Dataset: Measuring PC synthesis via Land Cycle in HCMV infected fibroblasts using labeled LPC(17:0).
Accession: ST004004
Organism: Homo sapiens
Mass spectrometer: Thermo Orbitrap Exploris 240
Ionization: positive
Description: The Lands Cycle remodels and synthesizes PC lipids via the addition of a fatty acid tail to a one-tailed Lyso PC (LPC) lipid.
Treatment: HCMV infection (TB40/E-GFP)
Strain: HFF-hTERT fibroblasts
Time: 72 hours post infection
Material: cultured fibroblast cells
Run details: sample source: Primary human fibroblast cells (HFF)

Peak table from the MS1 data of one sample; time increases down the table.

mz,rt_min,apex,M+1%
568.457,5.70,3.8e5,-
489.319,5.70,3.7e5,-
798.722,5.70,3.7e5,-
465.250,5.70,3.3e5,-
443.389,5.70,3.1e5,-
426.308,5.70,3.0e5,-
449.341,5.70,2.5e5,-
702.214,5.70,2.3e5,45
511.255,5.70,1.9e5,-
468.315,5.70,1.5e5,-
467.350,5.70,1.4e5,-
625.237,5.70,1.1e5,-
298.310,5.70,1.1e5,-
438.503,5.71,4.7e5,-
393.263,5.71,3.3e5,-
531.445,5.71,1.7e5,-
466.275,5.71,1.5e5,-
572.436,5.71,1.2e5,-
825.678,5.72,3.9e5,61
517.289,5.72,9.7e4,-
554.441,5.72,9.1e4,-
454.162,5.73,2.5e5,-
772.615,5.73,2.1e5,-
507.329,5.73,2.0e5,-
586.468,5.73,1.9e5,-
799.741,5.73,1.3e5,-
737.609,5.73,1.2e5,-
711.611,5.74,6.5e5,38
714.643,5.74,1.3e5,-
486.415,5.75,2.4e5,30
406.353,5.75,2.0e5,33
235.206,5.75,2.0e5,25
452.165,5.75,1.7e5,25
407.277,5.75,1.5e5,-
441.316,5.75,1.4e5,-
743.580,5.76,4.7e5,51
490.447,5.76,3.3e5,33
267.232,5.76,2.8e5,23
770.743,5.76,2.3e5,52
313.310,5.76,2.3e5,24
432.441,5.76,2.2e5,42
385.295,5.76,2.0e5,28
369.277,5.76,1.3e5,-
388.342,5.76,1.3e5,-
686.649,5.76,1.2e5,41
683.616,5.77,8.2e5,44
348.347,5.77,5.1e5,18
374.344,5.77,4.9e5,21
411.308,5.77,4.2e5,22
415.273,5.77,3.5e5,18
379.299,5.77,3.2e5,24
397.310,5.77,2.5e5,24
728.588,5.77,1.6e5,39
388.359,5.77,1.5e5,-
416.390,5.77,1.4e5,-
966.630,5.77,1.3e5,54
373.347,5.77,1.3e5,-
437.255,5.77,1.2e5,-
456.159,5.77,1.1e5,-
709.613,5.77,1.0e5,-
883.719,5.78,3.7e5,55
753.638,5.78,2.3e5,61
441.355,5.78,1.6e5,-
394.346,5.78,1.0e5,-
439.357,5.78,9.8e4,-
456.441,5.78,9.7e4,-
684.562,5.79,1.4e5,43
423.323,5.80,4.6e5,33
494.361,5.80,9.7e4,-
502.462,5.80,9.3e4,-
950.635,5.81,3.9e5,64
358.308,5.81,1.2e5,-
833.241,5.81,1.0e5,-
336.326,5.82,9.9e5,26
748.549,5.82,3.6e5,47
941.761,5.82,1.6e5,56
437.447,5.82,1.1e5,-
674.505,5.82,9.5e4,54
325.310,5.83,4.9e5,22
319.299,5.83,1.7e5,-
426.430,5.83,1.4e5,24
347.292,5.83,1.1e5,-
342.337,5.84,2.4e5,21
357.336,5.84,1.4e5,-
307.300,5.84,1.1e5,-
309.277,5.84,9.3e4,-
240.269,5.85,5.5e5,17
379.318,5.85,3.3e5,22
417.274,5.85,3.1e5,21
383.316,5.85,2.2e5,-
276.269,5.85,1.6e5,-
640.536,5.85,1.5e5,35
453.441,5.85,1.5e5,29
418.204,5.86,9.1e5,18
422.198,5.86,2.9e5,18
311.294,5.86,1.9e5,27
397.379,5.86,1.8e5,23
582.473,5.86,1.7e5,-
395.313,5.86,1.6e5,-
293.248,5.86,1.2e5,-
